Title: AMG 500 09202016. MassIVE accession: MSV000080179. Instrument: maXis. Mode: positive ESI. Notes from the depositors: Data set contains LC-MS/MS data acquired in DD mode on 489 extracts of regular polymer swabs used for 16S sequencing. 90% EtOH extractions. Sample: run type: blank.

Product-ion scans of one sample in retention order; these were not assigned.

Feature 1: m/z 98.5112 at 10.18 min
mz 74.940 abund 86 | mz 75.944 abund 70 | mz 84.942 abund 43 | mz 87.003 abund 58 | mz 88.006 abund 290 | mz 96.007 abund 80 | mz 97.010 abund 999

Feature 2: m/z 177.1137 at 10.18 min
mz 84.961 abund 264 | mz 91.052 abund 152 | mz 103.947 abund 118 | mz 108.062 abund 196 | mz 117.982 abund 166 | mz 118.964 abund 152 | mz 119.049 abund 142 | mz 119.969 abund 152 | mz 120.950 abund 206 | mz 124.079 abund 377 | mz 128.078 abund 206 | mz 128.938 abund 196 | mz 135.920 abund 157 | mz 136.089 abund 181 | mz 141.976 abund 235 | mz 142.941 abund 176 | mz 148.088 abund 999 | mz 149.025 abund 152 | mz 149.066 abund 132 | mz 152.022 abund 201 | mz 153.936 abund 426 | mz 153.956 abund 142 | mz 157.984 abund 191 | mz 160.963 abund 211 | mz 162.008 abund 137 | mz 164.023 abund 176 | mz 171.945 abund 700 | mz 171.971 abund 304

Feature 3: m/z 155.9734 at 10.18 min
mz 74.930 abund 113 | mz 85.944 abund 86 | mz 92.947 abund 654 | mz 100.072 abund 141 | mz 100.946 abund 105 | mz 103.949 abund 97 | mz 110.955 abund 52 | mz 114.903 abund 63 | mz 115.963 abund 665 | mz 116.970 abund 75 | mz 117.869 abund 91 | mz 118.968 abund 69 | mz 120.959 abund 80 | mz 131.954 abund 97 | mz 132.956 abund 69 | mz 133.975 abund 999 | mz 134.994 abund 108 | mz 140.949 abund 179 | mz 143.024 abund 33 | mz 143.969 abund 75 | mz 144.987 abund 69 | mz 149.956 abund 276 | mz 151.979 abund 88 | mz 155.971 abund 157

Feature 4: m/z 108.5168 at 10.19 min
mz 74.938 abund 65 | mz 84.000 abund 56 | mz 85.054 abund 46 | mz 86.007 abund 56 | mz 87.002 abund 47 | mz 88.004 abund 114 | mz 96.010 abund 137 | mz 97.010 abund 299 | mz 97.948 abund 74 | mz 97.960 abund 82 | mz 98.012 abund 357 | mz 100.003 abund 58 | mz 100.015 abund 62 | mz 102.940 abund 49 | mz 103.958 abund 53 | mz 105.993 abund 52 | mz 106.014 abund 999 | mz 107.016 abund 228

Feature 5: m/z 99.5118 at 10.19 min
mz 88.004 abund 139 | mz 97.009 abund 999 | mz 98.007 abund 184

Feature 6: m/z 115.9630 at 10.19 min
mz 74.937 abund 585 | mz 91.965 abund 21 | mz 92.000 abund 36 | mz 92.947 abund 695 | mz 101.004 abund 37 | mz 102.003 abund 30 | mz 102.943 abund 63 | mz 104.952 abund 25 | mz 110.957 abund 383 | mz 115.963 abund 999

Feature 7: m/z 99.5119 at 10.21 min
mz 88.004 abund 186 | mz 89.004 abund 32 | mz 96.008 abund 42 | mz 97.009 abund 999 | mz 98.007 abund 181

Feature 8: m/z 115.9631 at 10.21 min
mz 74.937 abund 576 | mz 92.947 abund 765 | mz 95.950 abund 27 | mz 101.004 abund 36 | mz 102.004 abund 40 | mz 102.943 abund 63 | mz 104.952 abund 24 | mz 110.958 abund 392 | mz 115.963 abund 999

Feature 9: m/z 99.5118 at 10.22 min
mz 74.937 abund 37 | mz 87.004 abund 165 | mz 88.004 abund 139 | mz 96.009 abund 230 | mz 97.009 abund 999 | mz 98.007 abund 199

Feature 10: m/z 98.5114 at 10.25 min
mz 86.006 abund 45 | mz 87.004 abund 536 | mz 88.005 abund 35 | mz 95.011 abund 42 | mz 96.009 abund 999 | mz 97.009 abund 163

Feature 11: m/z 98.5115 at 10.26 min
mz 87.004 abund 534 | mz 90.947 abund 32 | mz 95.011 abund 59 | mz 96.009 abund 999 | mz 97.009 abund 74

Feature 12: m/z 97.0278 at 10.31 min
mz 86.008 abund 270 | mz 87.004 abund 999 | mz 95.010 abund 169

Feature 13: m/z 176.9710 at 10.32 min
mz 90.907 abund 75 | mz 96.958 abund 63 | mz 97.007 abund 67 | mz 106.981 abund 93 | mz 107.941 abund 65 | mz 113.970 abund 63 | mz 114.969 abund 85 | mz 119.003 abund 89 | mz 119.046 abund 89 | mz 125.961 abund 117 | mz 126.967 abund 83 | mz 128.946 abund 141 | mz 130.963 abund 89 | mz 133.103 abund 83 | mz 135.945 abund 125 | mz 141.957 abund 59 | mz 143.968 abund 109 | mz 146.962 abund 650 | mz 148.974 abund 79 | mz 152.985 abund 73 | mz 153.070 abund 75 | mz 153.957 abund 517 | mz 154.945 abund 69 | mz 158.959 abund 218 | mz 160.947 abund 69 | mz 162.967 abund 79 | mz 168.971 abund 65 | mz 176.973 abund 999

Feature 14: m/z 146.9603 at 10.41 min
mz 84.961 abund 21 | mz 86.945 abund 16 | mz 88.967 abund 35 | mz 89.939 abund 24 | mz 90.945 abund 22 | mz 91.951 abund 21 | mz 97.003 abund 21 | mz 106.941 abund 29 | mz 107.946 abund 38 | mz 108.956 abund 26 | mz 111.967 abund 23 | mz 118.946 abund 84 | mz 119.973 abund 20 | mz 120.050 abund 33 | mz 122.968 abund 41 | mz 123.941 abund 40 | mz 123.963 abund 84 | mz 124.014 abund 30 | mz 125.962 abund 53 | mz 128.950 abund 341 | mz 134.963 abund 21 | mz 136.942 abund 33 | mz 142.022 abund 26 | mz 146.961 abund 999

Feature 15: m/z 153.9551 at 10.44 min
mz 84.943 abund 143 | mz 89.938 abund 91 | mz 90.954 abund 109 | mz 113.964 abund 82 | mz 118.938 abund 76 | mz 125.081 abund 91 | mz 131.954 abund 103 | mz 133.090 abund 188 | mz 135.938 abund 97 | mz 146.959 abund 112 | mz 148.974 abund 200 | mz 149.978 abund 103 | mz 153.956 abund 999

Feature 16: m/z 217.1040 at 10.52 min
mz 96.090 abund 13 | mz 118.964 abund 24 | mz 122.952 abund 41 | mz 125.959 abund 41 | mz 135.944 abund 56 | mz 136.946 abund 51 | mz 140.992 abund 29 | mz 144.978 abund 89 | mz 146.962 abund 210 | mz 149.961 abund 45 | mz 151.979 abund 51 | mz 153.954 abund 73 | mz 171.925 abund 35 | mz 175.983 abund 52 | mz 180.886 abund 26 | mz 181.936 abund 15 | mz 184.955 abund 34 | mz 190.044 abund 41 | mz 193.002 abund 24 | mz 193.978 abund 30 | mz 194.939 abund 34 | mz 195.986 abund 51 | mz 203.919 abund 50 | mz 205.857 abund 15 | mz 205.916 abund 17 | mz 206.193 abund 15 | mz 217.104 abund 999

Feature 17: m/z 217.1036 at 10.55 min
mz 88.950 abund 36 | mz 90.947 abund 60 | mz 106.968 abund 57 | mz 114.962 abund 45 | mz 117.969 abund 47 | mz 119.088 abund 68 | mz 129.892 abund 33 | mz 131.067 abund 71 | mz 136.952 abund 62 | mz 146.959 abund 81 | mz 148.931 abund 36 | mz 148.976 abund 62 | mz 153.837 abund 34 | mz 153.932 abund 81 | mz 153.955 abund 65 | mz 175.086 abund 61 | mz 175.972 abund 68 | mz 176.980 abund 82 | mz 183.021 abund 77 | mz 187.933 abund 41 | mz 192.945 abund 54 | mz 193.154 abund 81 | mz 194.002 abund 78 | mz 194.985 abund 107 | mz 195.966 abund 87 | mz 200.973 abund 37 | mz 203.933 abund 41 | mz 217.104 abund 999

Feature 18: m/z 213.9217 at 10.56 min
mz 102.971 abund 255 | mz 129.962 abund 163 | mz 133.950 abund 178 | mz 143.994 abund 219 | mz 146.033 abund 173 | mz 146.961 abund 163 | mz 149.130 abund 143 | mz 149.942 abund 173 | mz 153.951 abund 178 | mz 158.987 abund 168 | mz 160.909 abund 127 | mz 160.976 abund 301 | mz 164.972 abund 127 | mz 167.950 abund 107 | mz 168.925 abund 418 | mz 169.931 abund 270 | mz 172.973 abund 229 | mz 178.919 abund 168 | mz 178.995 abund 377 | mz 187.968 abund 133 | mz 190.980 abund 178 | mz 195.871 abund 138 | mz 196.122 abund 122 | mz 198.927 abund 214 | mz 201.921 abund 571 | mz 203.934 abund 999 | mz 204.924 abund 204 | mz 213.919 abund 785

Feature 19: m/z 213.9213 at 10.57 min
mz 84.952 abund 96 | mz 85.961 abund 90 | mz 102.971 abund 90 | mz 106.968 abund 96 | mz 115.051 abund 142 | mz 134.958 abund 74 | mz 138.993 abund 87 | mz 142.961 abund 62 | mz 146.957 abund 118 | mz 149.942 abund 87 | mz 162.004 abund 306 | mz 166.990 abund 77 | mz 167.062 abund 142 | mz 169.939 abund 118 | mz 173.019 abund 152 | mz 183.047 abund 118 | mz 185.932 abund 93 | mz 186.964 abund 133 | mz 188.915 abund 80 | mz 193.060 abund 148 | mz 195.922 abund 74 | mz 199.095 abund 111 | mz 200.926 abund 118 | mz 201.921 abund 99 | mz 203.935 abund 192 | mz 204.947 abund 182 | mz 210.943 abund 111 | mz 213.920 abund 999

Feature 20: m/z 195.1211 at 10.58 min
mz 98.973 abund 167 | mz 108.960 abund 136 | mz 119.952 abund 167 | mz 126.971 abund 197 | mz 127.970 abund 148 | mz 131.948 abund 308 | mz 133.083 abund 999 | mz 135.040 abund 210 | mz 139.985 abund 216 | mz 140.946 abund 136 | mz 142.967 abund 160 | mz 143.979 abund 228 | mz 147.965 abund 86 | mz 149.958 abund 148 | mz 153.960 abund 345 | mz 155.972 abund 130 | mz 157.967 abund 123 | mz 159.967 abund 154 | mz 169.933 abund 167 | mz 171.958 abund 654 | mz 172.977 abund 253 | mz 183.912 abund 204 | mz 185.927 abund 185 | mz 190.994 abund 456 | mz 195.120 abund 592

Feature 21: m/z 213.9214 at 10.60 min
mz 81.070 abund 83 | mz 84.917 abund 68 | mz 84.960 abund 182 | mz 102.972 abund 68 | mz 114.972 abund 108 | mz 115.075 abund 106 | mz 120.976 abund 106 | mz 125.868 abund 58 | mz 125.984 abund 71 | mz 135.953 abund 114 | mz 143.994 abund 96 | mz 153.949 abund 55 | mz 161.986 abund 58 | mz 162.008 abund 197 | mz 167.015 abund 139 | mz 168.924 abund 164 | mz 169.923 abund 91 | mz 180.019 abund 81 | mz 183.905 abund 172 | mz 186.931 abund 76 | mz 189.958 abund 88 | mz 190.961 abund 98 | mz 195.909 abund 61 | mz 201.922 abund 285 | mz 203.938 abund 68 | mz 204.935 abund 78 | mz 211.934 abund 81 | mz 213.922 abund 999

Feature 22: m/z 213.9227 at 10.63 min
mz 84.959 abund 171 | mz 90.948 abund 84 | mz 102.950 abund 59 | mz 102.976 abund 79 | mz 113.960 abund 95 | mz 120.979 abund 51 | mz 125.985 abund 100 | mz 133.939 abund 59 | mz 138.992 abund 61 | mz 142.983 abund 87 | mz 143.997 abund 207 | mz 162.006 abund 567 | mz 163.890 abund 49 | mz 169.929 abund 87 | mz 176.015 abund 66 | mz 179.104 abund 77 | mz 183.908 abund 51 | mz 185.928 abund 89 | mz 187.934 abund 87 | mz 188.921 abund 66 | mz 190.004 abund 250 | mz 190.968 abund 43 | mz 190.991 abund 74 | mz 201.918 abund 327 | mz 203.943 abund 319 | mz 204.945 abund 215 | mz 205.902 abund 100 | mz 213.921 abund 999

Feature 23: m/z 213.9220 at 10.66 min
mz 84.958 abund 527 | mz 127.863 abund 299 | mz 143.996 abund 275 | mz 160.981 abund 189 | mz 162.009 abund 976 | mz 167.023 abund 197 | mz 168.015 abund 197 | mz 168.937 abund 181 | mz 185.929 abund 212 | mz 186.938 abund 661 | mz 190.982 abund 291 | mz 195.135 abund 212 | mz 201.925 abund 205 | mz 203.937 abund 976 | mz 204.939 abund 244 | mz 205.946 abund 157 | mz 210.934 abund 401 | mz 213.920 abund 999

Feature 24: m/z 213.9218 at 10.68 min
mz 84.956 abund 563 | mz 93.069 abund 164 | mz 101.019 abund 224 | mz 125.986 abund 502 | mz 143.993 abund 418 | mz 145.987 abund 297 | mz 160.972 abund 170 | mz 162.008 abund 230 | mz 167.977 abund 230 | mz 168.921 abund 188 | mz 169.934 abund 678 | mz 170.912 abund 176 | mz 180.018 abund 164 | mz 183.912 abund 260 | mz 185.925 abund 133 | mz 186.932 abund 363 | mz 190.984 abund 357 | mz 201.926 abund 236 | mz 202.919 abund 151 | mz 203.936 abund 999 | mz 204.945 abund 260 | mz 205.070 abund 218 | mz 205.214 abund 109 | mz 213.920 abund 787

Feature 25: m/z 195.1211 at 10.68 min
mz 89.058 abund 505 | mz 107.075 abund 746 | mz 109.960 abund 205 | mz 125.020 abund 181 | mz 129.918 abund 168 | mz 133.087 abund 878 | mz 135.046 abund 999 | mz 136.950 abund 241 | mz 144.982 abund 301 | mz 152.080 abund 337 | mz 157.989 abund 325 | mz 171.960 abund 541 | mz 172.978 abund 842 | mz 175.952 abund 517 | mz 177.117 abund 265 | mz 185.113 abund 638 | mz 185.927 abund 433 | mz 186.941 abund 493 | mz 190.995 abund 541 | mz 193.076 abund 325

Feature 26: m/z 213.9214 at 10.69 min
mz 84.959 abund 585 | mz 85.064 abund 140 | mz 125.981 abund 335 | mz 128.989 abund 305 | mz 129.976 abund 274 | mz 132.904 abund 165 | mz 140.006 abund 219 | mz 142.964 abund 262 | mz 143.994 abund 158 | mz 145.075 abund 274 | mz 149.935 abund 171 | mz 162.006 abund 469 | mz 169.935 abund 146 | mz 171.921 abund 213 | mz 172.020 abund 183 | mz 180.016 abund 238 | mz 183.916 abund 171 | mz 185.923 abund 219 | mz 186.926 abund 152 | mz 196.128 abund 250 | mz 197.937 abund 274 | mz 201.926 abund 505 | mz 202.919 abund 201 | mz 203.940 abund 695 | mz 204.945 abund 573 | mz 205.870 abund 262 | mz 208.930 abund 195 | mz 213.922 abund 999

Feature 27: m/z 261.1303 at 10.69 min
mz 90.943 abund 83 | mz 174.969 abund 77 | mz 175.945 abund 108 | mz 176.026 abund 105 | mz 181.915 abund 74 | mz 182.955 abund 105 | mz 185.014 abund 89 | mz 202.139 abund 108 | mz 204.945 abund 111 | mz 209.002 abund 160 | mz 209.875 abund 102 | mz 211.006 abund 86 | mz 218.996 abund 77 | mz 219.026 abund 71 | mz 225.216 abund 74 | mz 225.903 abund 65 | mz 238.153 abund 49 | mz 249.914 abund 130 | mz 261.131 abund 999

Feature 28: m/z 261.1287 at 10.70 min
mz 135.986 abund 32 | mz 153.960 abund 41 | mz 158.879 abund 62 | mz 159.965 abund 43 | mz 160.989 abund 37 | mz 161.891 abund 47 | mz 177.164 abund 53 | mz 208.168 abund 55 | mz 212.890 abund 43 | mz 213.967 abund 43 | mz 216.973 abund 16 | mz 232.040 abund 32 | mz 233.064 abund 55 | mz 236.876 abund 50 | mz 237.059 abund 25 | mz 241.868 abund 43 | mz 243.879 abund 41 | mz 254.891 abund 46 | mz 255.015 abund 55 | mz 255.872 abund 21 | mz 255.919 abund 121 | mz 259.120 abund 69 | mz 261.130 abund 999

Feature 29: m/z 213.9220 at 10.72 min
mz 81.070 abund 58 | mz 84.961 abund 144 | mz 110.956 abund 128 | mz 146.997 abund 82 | mz 149.163 abund 122 | mz 157.969 abund 104 | mz 159.964 abund 101 | mz 160.971 abund 72 | mz 162.006 abund 93 | mz 164.962 abund 90 | mz 167.911 abund 77 | mz 167.941 abund 117 | mz 168.926 abund 93 | mz 169.926 abund 74 | mz 177.159 abund 112 | mz 183.913 abund 141 | mz 185.017 abund 35 | mz 185.925 abund 125 | mz 186.932 abund 93 | mz 192.950 abund 74 | mz 192.963 abund 69 | mz 202.921 abund 72 | mz 202.963 abund 130 | mz 203.937 abund 306 | mz 213.922 abund 999

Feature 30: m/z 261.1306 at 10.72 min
mz 95.051 abund 78 | mz 105.032 abund 104 | mz 111.116 abund 62 | mz 147.031 abund 128 | mz 162.965 abund 52 | mz 187.170 abund 74 | mz 190.875 abund 100 | mz 197.906 abund 33 | mz 198.886 abund 90 | mz 200.957 abund 38 | mz 204.908 abund 90 | mz 216.095 abund 93 | mz 219.891 abund 71 | mz 220.001 abund 71 | mz 226.885 abund 64 | mz 232.258 abund 43 | mz 232.995 abund 78 | mz 235.960 abund 83 | mz 237.892 abund 55 | mz 247.895 abund 78 | mz 249.909 abund 50 | mz 250.886 abund 57 | mz 253.876 abund 71 | mz 255.918 abund 109 | mz 261.128 abund 999

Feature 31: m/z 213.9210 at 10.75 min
mz 104.964 abund 93 | mz 125.976 abund 56 | mz 138.125 abund 56 | mz 143.997 abund 166 | mz 149.940 abund 64 | mz 158.029 abund 103 | mz 162.009 abund 122 | mz 163.005 abund 71 | mz 168.918 abund 76 | mz 169.928 abund 56 | mz 172.973 abund 91 | mz 180.010 abund 86 | mz 180.883 abund 66 | mz 183.914 abund 71 | mz 184.925 abund 137 | mz 185.023 abund 61 | mz 186.931 abund 201 | mz 190.958 abund 78 | mz 190.986 abund 164 | mz 191.884 abund 93 | mz 196.121 abund 118 | mz 197.137 abund 125 | mz 200.932 abund 69 | mz 201.928 abund 311 | mz 203.928 abund 98 | mz 204.942 abund 233 | mz 210.925 abund 69 | mz 213.922 abund 999

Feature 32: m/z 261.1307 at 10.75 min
mz 79.055 abund 53 | mz 155.989 abund 35 | mz 182.931 abund 85 | mz 184.883 abund 51 | mz 213.884 abund 81 | mz 224.894 abund 65 | mz 227.889 abund 76 | mz 229.948 abund 55 | mz 236.948 abund 28 | mz 242.908 abund 53 | mz 253.894 abund 83 | mz 254.879 abund 46 | mz 254.971 abund 104 | mz 255.919 abund 212 | mz 259.079 abund 76 | mz 259.112 abund 53 | mz 261.130 abund 999

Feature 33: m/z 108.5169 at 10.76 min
mz 86.005 abund 488 | mz 87.002 abund 749 | mz 90.946 abund 168 | mz 95.011 abund 999 | mz 96.013 abund 325 | mz 96.123 abund 273 | mz 98.012 abund 273 | mz 100.947 abund 128 | mz 105.013 abund 168 | mz 106.017 abund 209

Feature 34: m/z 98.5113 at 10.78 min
mz 86.005 abund 46 | mz 87.004 abund 961 | mz 87.077 abund 75 | mz 88.024 abund 99 | mz 90.946 abund 83 | mz 96.009 abund 999 | mz 96.063 abund 48 | mz 97.009 abund 111

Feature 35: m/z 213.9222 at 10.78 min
mz 84.955 abund 323 | mz 88.967 abund 191 | mz 102.969 abund 161 | mz 119.085 abund 138 | mz 120.981 abund 353 | mz 125.986 abund 275 | mz 131.947 abund 114 | mz 143.998 abund 365 | mz 162.000 abund 467 | mz 162.114 abund 108 | mz 163.907 abund 203 | mz 167.948 abund 197 | mz 169.921 abund 174 | mz 174.985 abund 161 | mz 186.934 abund 347 | mz 190.993 abund 263 | mz 195.127 abund 144 | mz 197.956 abund 455 | mz 201.926 abund 144 | mz 202.141 abund 215 | mz 203.937 abund 592 | mz 204.946 abund 126 | mz 210.055 abund 114 | mz 213.920 abund 999

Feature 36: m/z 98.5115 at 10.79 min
mz 86.007 abund 38 | mz 86.067 abund 39 | mz 87.003 abund 436 | mz 88.023 abund 40 | mz 90.946 abund 80 | mz 95.008 abund 54 | mz 96.009 abund 999 | mz 97.008 abund 56

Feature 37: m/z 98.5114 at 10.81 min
mz 87.004 abund 293 | mz 88.003 abund 48 | mz 88.023 abund 32 | mz 95.010 abund 71 | mz 96.008 abund 999 | mz 97.008 abund 45

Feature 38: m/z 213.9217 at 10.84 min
mz 84.959 abund 530 | mz 102.948 abund 177 | mz 122.940 abund 116 | mz 125.984 abund 193 | mz 127.035 abund 138 | mz 134.012 abund 177 | mz 144.003 abund 248 | mz 150.938 abund 171 | mz 155.103 abund 171 | mz 160.973 abund 166 | mz 162.006 abund 889 | mz 163.011 abund 77 | mz 167.916 abund 166 | mz 169.947 abund 210 | mz 172.985 abund 237 | mz 174.984 abund 149 | mz 190.985 abund 193 | mz 194.119 abund 210 | mz 201.925 abund 519 | mz 203.942 abund 999 | mz 204.947 abund 397 | mz 206.823 abund 72 | mz 209.938 abund 171 | mz 213.922 abund 690

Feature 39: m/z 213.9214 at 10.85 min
mz 81.067 abund 80 | mz 83.974 abund 92 | mz 84.958 abund 121 | mz 85.062 abund 77 | mz 117.066 abund 73 | mz 118.963 abund 94 | mz 120.956 abund 82 | mz 125.987 abund 92 | mz 138.988 abund 58 | mz 139.962 abund 111 | mz 141.055 abund 106 | mz 143.996 abund 119 | mz 151.073 abund 90 | mz 160.904 abund 116 | mz 162.006 abund 404 | mz 163.010 abund 82 | mz 183.908 abund 60 | mz 186.937 abund 85 | mz 189.994 abund 90 | mz 190.994 abund 70 | mz 191.993 abund 58 | mz 192.962 abund 97 | mz 201.925 abund 208 | mz 203.935 abund 322 | mz 204.945 abund 152 | mz 205.013 abund 87 | mz 209.964 abund 92 | mz 213.921 abund 999

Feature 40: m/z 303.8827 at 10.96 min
mz 173.864 abund 86 | mz 178.890 abund 179 | mz 180.884 abund 113 | mz 190.875 abund 80 | mz 197.909 abund 108 | mz 198.899 abund 208 | mz 199.168 abund 113 | mz 208.879 abund 270 | mz 212.949 abund 135 | mz 213.884 abund 177 | mz 215.901 abund 294 | mz 216.866 abund 106 | mz 216.907 abund 99 | mz 223.879 abund 88 | mz 226.893 abund 999 | mz 227.053 abund 91 | mz 239.929 abund 86 | mz 241.897 abund 113 | mz 252.891 abund 84 | mz 253.881 abund 259 | mz 255.906 abund 80 | mz 257.988 abund 97 | mz 263.906 abund 409 | mz 276.905 abund 86 | mz 280.866 abund 391 | mz 281.866 abund 195 | mz 281.914 abund 327 | mz 298.866 abund 166

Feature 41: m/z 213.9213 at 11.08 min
mz 84.958 abund 171 | mz 114.946 abund 150 | mz 120.983 abund 144 | mz 124.973 abund 246 | mz 130.980 abund 246 | mz 133.083 abund 103 | mz 143.996 abund 185 | mz 158.961 abund 246 | mz 159.968 abund 198 | mz 162.010 abund 253 | mz 167.951 abund 308 | mz 168.925 abund 198 | mz 169.932 abund 917 | mz 170.934 abund 397 | mz 173.985 abund 157 | mz 180.016 abund 130 | mz 190.964 abund 253 | mz 196.927 abund 212 | mz 197.111 abund 110 | mz 201.028 abund 226 | mz 201.916 abund 280 | mz 203.940 abund 637 | mz 208.011 abund 260 | mz 213.922 abund 999

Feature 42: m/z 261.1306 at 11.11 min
mz 85.103 abund 97 | mz 89.057 abund 71 | mz 120.028 abund 60 | mz 129.068 abund 111 | mz 172.857 abund 100 | mz 174.961 abund 42 | mz 203.874 abund 71 | mz 213.984 abund 84 | mz 217.082 abund 35 | mz 230.906 abund 35 | mz 237.879 abund 91 | mz 243.196 abund 60 | mz 250.047 abund 71 | mz 255.911 abund 142 | mz 257.923 abund 40 | mz 259.112 abund 126 | mz 261.131 abund 999

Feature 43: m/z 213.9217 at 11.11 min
mz 84.960 abund 185 | mz 102.971 abund 296 | mz 113.972 abund 281 | mz 128.985 abund 244 | mz 131.049 abund 296 | mz 136.954 abund 252 | mz 143.997 abund 237 | mz 147.040 abund 377 | mz 149.935 abund 170 | mz 162.000 abund 148 | mz 168.926 abund 207 | mz 169.041 abund 118 | mz 169.936 abund 296 | mz 171.926 abund 252 | mz 172.979 abund 259 | mz 176.034 abund 274 | mz 185.919 abund 215 | mz 186.931 abund 281 | mz 188.985 abund 370 | mz 190.979 abund 192 | mz 191.055 abund 244 | mz 194.082 abund 451 | mz 195.913 abund 185 | mz 197.816 abund 104 | mz 201.922 abund 385 | mz 203.931 abund 540 | mz 205.940 abund 89 | mz 213.922 abund 999

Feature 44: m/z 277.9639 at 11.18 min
mz 95.084 abund 101 | mz 121.100 abund 80 | mz 123.116 abund 110 | mz 158.008 abund 190 | mz 159.971 abund 89 | mz 161.980 abund 116 | mz 167.939 abund 113 | mz 169.933 abund 270 | mz 186.932 abund 95 | mz 198.897 abund 159 | mz 199.930 abund 113 | mz 201.922 abund 239 | mz 203.938 abund 723 | mz 204.946 abund 184 | mz 213.898 abund 138 | mz 213.926 abund 999 | mz 214.927 abund 113 | mz 214.994 abund 132 | mz 219.932 abund 123 | mz 220.989 abund 98 | mz 226.893 abund 83 | mz 226.956 abund 89 | mz 228.063 abund 153 | mz 231.931 abund 502 | mz 252.949 abund 83 | mz 259.134 abund 110 | mz 272.871 abund 110 | mz 277.963 abund 92

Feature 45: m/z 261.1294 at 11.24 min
mz 179.019 abund 42 | mz 179.967 abund 65 | mz 193.988 abund 67 | mz 208.001 abund 54 | mz 210.019 abund 59 | mz 214.093 abund 44 | mz 214.933 abund 55 | mz 224.895 abund 34 | mz 226.888 abund 48 | mz 226.971 abund 69 | mz 227.879 abund 65 | mz 228.909 abund 89 | mz 229.035 abund 40 | mz 232.040 abund 63 | mz 236.874 abund 69 | mz 237.944 abund 55 | mz 252.925 abund 75 | mz 257.923 abund 57 | mz 259.067 abund 40 | mz 261.130 abund 999

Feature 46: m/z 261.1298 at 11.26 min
mz 89.005 abund 43 | mz 111.069 abund 50 | mz 165.992 abund 73 | mz 191.002 abund 70 | mz 195.988 abund 38 | mz 209.867 abund 40 | mz 213.998 abund 73 | mz 236.113 abund 60 | mz 236.880 abund 60 | mz 237.931 abund 45 | mz 249.287 abund 61 | mz 249.905 abund 41 | mz 259.078 abund 75 | mz 261.128 abund 999

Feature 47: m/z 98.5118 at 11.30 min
mz 74.949 abund 79 | mz 87.004 abund 999 | mz 87.049 abund 41 | mz 90.945 abund 64 | mz 96.008 abund 897 | mz 97.010 abund 120

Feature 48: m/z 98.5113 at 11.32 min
mz 78.001 abund 73 | mz 86.006 abund 49 | mz 87.004 abund 395 | mz 90.948 abund 110 | mz 95.012 abund 104 | mz 96.009 abund 999

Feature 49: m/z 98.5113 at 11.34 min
mz 87.005 abund 423 | mz 87.101 abund 63 | mz 96.009 abund 999 | mz 97.008 abund 102

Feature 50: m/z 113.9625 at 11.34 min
mz 90.946 abund 999 | mz 96.045 abund 119 | mz 100.943 abund 243 | mz 108.011 abund 352 | mz 108.957 abund 595 | mz 113.963 abund 999

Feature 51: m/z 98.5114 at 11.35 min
mz 87.004 abund 500 | mz 87.031 abund 57 | mz 90.948 abund 76 | mz 95.009 abund 54 | mz 96.008 abund 999 | mz 96.113 abund 33 | mz 97.011 abund 51
